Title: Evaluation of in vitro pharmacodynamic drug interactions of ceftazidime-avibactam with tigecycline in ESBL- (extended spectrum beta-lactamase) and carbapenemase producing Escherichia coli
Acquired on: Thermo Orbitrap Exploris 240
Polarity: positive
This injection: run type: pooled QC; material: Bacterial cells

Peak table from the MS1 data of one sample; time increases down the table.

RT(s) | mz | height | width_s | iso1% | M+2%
805 | 128.0705 | 1.4e6 | 46 | - | -
805 | 695.3278 | 1.0e6 | 12 | 75 | -
805 | 494.3081 | 7.1e5 | 20 | 35 | -
806 | 507.2775 | 2.5e6 | 10 | 52 | -
806 | 557.3034 | 2.4e6 | 8 | 28 | -
806 | 218.1498 | 2.3e6 | 7 | 11 | -
806 | 376.2186 | 5.2e5 | 8 | - | -
807 | 388.2188 | 6.5e5 | 11 | - | -
808 | 662.3116 | 5.5e5 | 18 | 39 | -
809 | 258.1446 | 8.5e5 | 7 | - | -
809 | 247.6578 | 5.7e5 | 7 | - | -
809 | 539.7727 | 5.2e5 | 9 | 42 | -
809 | 241.0309 | 9.1e5 | 6 | 8 | 11
810 | 285.2031 | 3.6e6 | 8 | 14 | -
810 | 249.0451 | 1.9e6 | 6 | - | -
810 | 143.1052 | 7.6e5 | 6 | - | -
810 | 245.0380 | 7.3e5 | 7 | - | -
810 | 278.6510 | 6.6e5 | 8 | 20 | -
811 | 304.1613 | 1.5e6 | 6 | 12 | -
813 | 132.1017 | 5.2e6 | 66 | - | -
813 | 304.1743 | 7.6e5 | 7 | - | -
814 | 150.0581 | 2.1e6 | 12 | - | -
814 | 156.0766 | 1.3e6 | 30 | 7 | -
814 | 329.1929 | 6.8e5 | 6 | 15 | -
815 | 72.0806 | 1.5e6 | 25 | - | -
816 | 70.0650 | 2.3e6 | 5 | - | -
816 | 251.1915 | 9.1e5 | 10 | - | -
816 | 526.2432 | 7.0e5 | 12 | 52 | -
816 | 555.2770 | 6.3e5 | 8 | 26 | -
817 | 501.3755 | 1.1e6 | 11 | 29 | -
817 | 290.1457 | 1.0e6 | 6 | 10 | -
817 | 690.3120 | 9.3e5 | 13 | 70 | -
817 | 289.1868 | 9.0e5 | 8 | 16 | -
818 | 243.1087 | 9.4e5 | 9 | 12 | -
818 | 192.0865 | 6.8e5 | 12 | - | -
819 | 397.2556 | 2.7e6 | 9 | 18 | -
819 | 133.0970 | 1.2e6 | 3 | - | -
819 | 427.7092 | 1.2e6 | 11 | 35 | -
819 | 277.1392 | 9.0e5 | 6 | 12 | -
821 | 354.1770 | 9.0e5 | 7 | 15 | -
821 | 247.1533 | 8.6e5 | 6 | - | -
821 | 360.1987 | 8.6e5 | 6 | 14 | -
821 | 276.1553 | 2.0e6 | 6 | 12 | -
821 | 409.7526 | 5.7e5 | 12 | 47 | -
824 | 70.0650 | 5.3e6 | 7 | 5 | -
824 | 490.2504 | 1.9e6 | 7 | 21 | -
825 | 421.2116 | 5.9e5 | 11 | 35 | -
825 | 766.8697 | 5.1e5 | 10 | 64 | -
826 | 129.1021 | 4.4e6 | 6 | - | -
826 | 301.2231 | 3.1e6 | 16 | 16 | -
826 | 262.1395 | 2.7e6 | 6 | 14 | -
826 | 481.3163 | 7.6e5 | 6 | 31 | -
827 | 258.1942 | 8.1e5 | 7 | 10 | -
828 | 588.4071 | 3.0e6 | 9 | 30 | 7
828 | 240.1706 | 8.6e5 | 7 | 14 | -
828 | 120.5889 | 5.5e5 | 5 | - | -
829 | 294.7073 | 2.8e6 | 8 | 30 | -
830 | 166.0861 | 3.2e6 | 15 | - | -
830 | 439.1950 | 7.7e5 | 9 | 27 | -
830 | 266.1660 | 6.0e5 | 8 | 25 | -
830 | 578.2764 | 5.1e5 | 13 | - | -
830 | 74.0599 | 5.1e5 | 6 | - | -
831 | 526.2977 | 5.2e5 | 7 | 27 | -
832 | 133.0972 | 2.5e6 | 7 | - | -
832 | 90.0548 | 2.3e6 | 46 | - | -
832 | 243.1086 | 1.7e6 | 7 | 11 | -
833 | 425.2616 | 3.9e6 | 10 | 20 | 2
833 | 150.0581 | 1.9e6 | 6 | - | -
833 | 277.1635 | 8.6e5 | 9 | - | -
833 | 425.2140 | 8.5e5 | 6 | 15 | -
833 | 577.7747 | 7.4e5 | 16 | 23 | -
833 | 512.2822 | 6.8e5 | 16 | 30 | -
833 | 374.2144 | 6.1e5 | 8 | 11 | -
833 | 201.1231 | 4.9e5 | 4 | - | -
834 | 213.1345 | 1.2e6 | 10 | 17 | -
834 | 390.2094 | 5.6e5 | 7 | - | -
835 | 200.1392 | 1.9e6 | 7 | 11 | -
835 | 467.7056 | 8.0e5 | 7 | 55 | -
836 | 240.1316 | 6.1e5 | 13 | 16 | -
836 | 74.0599 | 5.6e5 | 5 | - | -
837 | 690.8134 | 1.8e6 | 15 | 42 | -
838 | 360.1988 | 1.2e6 | 6 | 15 | -
838 | 218.1426 | 7.9e5 | 9 | - | -
839 | 118.0861 | 2.3e6 | 191 | - | -
839 | 479.2226 | 5.4e5 | 8 | 39 | -
840 | 690.3118 | 2.2e6 | 15 | - | -
842 | 201.1232 | 2.5e6 | 9 | 12 | -
842 | 74.0599 | 5.5e5 | 8 | - | -
843 | 724.3726 | 5.5e5 | 20 | 40 | -
844 | 294.1479 | 5.2e6 | 9 | 13 | 5
844 | 577.2820 | 6.5e5 | 7 | 28 | -
846 | 86.0963 | 5.7e6 | 12 | - | -
846 | 88.0391 | 2.2e6 | 4 | 5 | -
846 | 334.1605 | 6.5e5 | 6 | 21 | -
847 | 249.1577 | 6.2e5 | 13 | - | -
847 | 489.2412 | 6.2e5 | 7 | - | -
848 | 230.1497 | 6.8e5 | 11 | 12 | -
848 | 371.0250 | 6.6e5 | 7 | - | -
848 | 290.1457 | 6.1e5 | 5 | - | -
849 | 192.0865 | 2.1e6 | 7 | 9 | -
849 | 405.2090 | 8.5e5 | 6 | 16 | -
849 | 393.1985 | 8.5e5 | 7 | 27 | -
849 | 252.1629 | 8.1e5 | 6 | 26 | -
849 | 405.1978 | 5.0e5 | 6 | 18 | -
849 | 606.8196 | 5.0e5 | 13 | 75 | -
850 | 503.3184 | 8.9e5 | 7 | 26 | -
850 | 256.6450 | 8.1e5 | 7 | 21 | -
852 | 361.1829 | 3.6e6 | 6 | 13 | 3
852 | 74.0599 | 6.1e5 | 59 | - | -
853 | 425.2142 | 3.5e6 | 6 | 19 | 2
853 | 275.1713 | 1.2e6 | 6 | 10 | -
853 | 303.1773 | 9.1e5 | 8 | 12 | -
855 | 262.1396 | 1.0e6 | 6 | 12 | -
855 | 84.0806 | 9.0e5 | 5 | - | -
855 | 532.2721 | 6.7e5 | 7 | - | -
856 | 192.0865 | 2.1e6 | 13 | - | -
856 | 718.8647 | 1.9e6 | 15 | 78 | -
857 | 173.1283 | 1.1e6 | 7 | 11 | -
857 | 287.1235 | 4.9e6 | 6 | 13 | -
857 | 573.2984 | 2.0e6 | 6 | 24 | -
857 | 84.0806 | 1.1e6 | 4 | - | -
857 | 222.6556 | 7.2e5 | 9 | 22 | -
857 | 186.1236 | 5.9e5 | 6 | - | -
857 | 531.2519 | 4.9e5 | 6 | 16 | -
858 | 163.1076 | 4.9e6 | 7 | 7 | -
858 | 333.1878 | 1.2e6 | 7 | 13 | 14
858 | 145.0970 | 7.1e5 | 7 | - | -
858 | 347.1922 | 6.7e5 | 9 | 18 | -
858 | 719.8676 | 6.0e5 | 16 | - | -
858 | 428.7352 | 5.7e5 | 11 | 36 | -
859 | 86.0963 | 4.8e6 | 7 | - | -
859 | 338.1820 | 4.0e6 | 6 | 16 | -
859 | 130.0861 | 2.8e6 | 40 | - | -
859 | 318.2133 | 1.1e6 | 7 | 10 | -
859 | 261.1555 | 1.0e6 | 6 | 12 | -
860 | 494.3082 | 8.1e5 | 15 | 24 | -
860 | 529.7406 | 5.1e5 | 8 | 60 | -
861 | 258.1447 | 1.4e6 | 6 | 14 | -
861 | 84.0806 | 8.4e5 | 6 | - | -
862 | 669.6612 | 7.7e5 | 13 | - | -
862 | 377.2029 | 6.0e5 | 9 | 18 | -
863 | 285.1654 | 2.4e6 | 7 | 10 | -
863 | 150.0582 | 1.8e6 | 18 | - | -
863 | 570.7852 | 7.0e5 | 11 | 54 | -
864 | 297.0480 | 2.4e6 | 8 | 10 | -
864 | 328.0629 | 8.4e5 | 6 | 9 | 11
865 | 86.0963 | 4.5e6 | 9 | - | -
865 | 310.1759 | 3.5e6 | 6 | 14 | -
865 | 668.9930 | 1.2e6 | 17 | 100 | -
865 | 652.8199 | 9.0e5 | 10 | 69 | -
866 | 499.2620 | 5.2e5 | 16 | 32 | -
867 | 72.0806 | 4.1e6 | 5 | - | -
867 | 447.2307 | 1.3e6 | 6 | 13 | -
867 | 699.8512 | 8.1e5 | 10 | 65 | -
870 | 391.1935 | 2.3e6 | 8 | 16 | -
870 | 70.0650 | 2.1e6 | 90 | - | -
870 | 590.8065 | 1.2e6 | 15 | 19 | -
870 | 246.1559 | 6.3e5 | 7 | - | -
870 | 613.3294 | 5.2e5 | 26 | - | -
870 | 190.6182 | 3.5e6 | 10 | 22 | -
870 | 360.1988 | 2.9e6 | 6 | 12 | -
870 | 398.2529 | 1.9e6 | 7 | - | -
870 | 322.7079 | 1.2e6 | 10 | 41 | -
870 | 319.1722 | 1.1e6 | 6 | - | -
870 | 209.1541 | 9.5e5 | 5 | - | -
870 | 419.2373 | 6.5e5 | 8 | 24 | -
870 | 793.5032 | 5.8e5 | 6 | 44 | -
870 | 269.1606 | 5.7e5 | 15 | 14 | -
872 | 397.2383 | 1.2e6 | 12 | - | -
872 | 397.2419 | 1.0e6 | 10 | - | -
872 | 672.4032 | 5.2e5 | 6 | 39 | -
872 | 397.2334 | 5.1e5 | 10 | - | -
873 | 132.1018 | 4.7e6 | 6 | - | -
873 | 89.1072 | 4.0e6 | 8 | 6 | -
873 | 84.0807 | 9.1e5 | 13 | - | -
873 | 276.1474 | 7.6e5 | 7 | - | -
873 | 591.3080 | 5.9e5 | 15 | - | -
874 | 208.6526 | 5.4e6 | 9 | 24 | -
874 | 551.3030 | 2.6e6 | 5 | 23 | 5
874 | 259.1288 | 7.6e5 | 7 | - | -
875 | 305.1585 | 1.8e6 | 6 | - | -
875 | 314.0980 | 1.5e6 | 10 | 17 | -
875 | 277.1525 | 1.2e6 | 6 | - | -
875 | 298.1370 | 6.9e5 | 7 | 16 | -
875 | 361.1829 | 6.2e5 | 8 | - | -
876 | 251.1664 | 1.0e6 | 7 | 25 | -
877 | 531.3245 | 1.2e6 | 16 | - | -
879 | 86.0963 | 4.2e6 | 8 | - | -
879 | 90.0548 | 2.2e6 | 44 | - | -
879 | 266.1660 | 1.5e6 | 16 | 26 | -
879 | 639.8121 | 9.9e5 | 11 | 69 | -
879 | 222.6556 | 8.9e5 | 7 | 23 | -
880 | 218.1498 | 5.0e6 | 7 | 11 | -
880 | 216.1341 | 1.1e6 | 6 | 10 | -
880 | 294.6766 | 5.1e5 | 7 | - | -
881 | 276.1659 | 3.1e6 | 6 | 10 | -
881 | 235.1419 | 9.2e5 | 6 | - | -
881 | 84.0806 | 8.7e5 | 6 | 7 | -
882 | 363.1872 | 6.6e5 | 6 | 20 | -
882 | 333.1767 | 6.2e5 | 8 | - | -
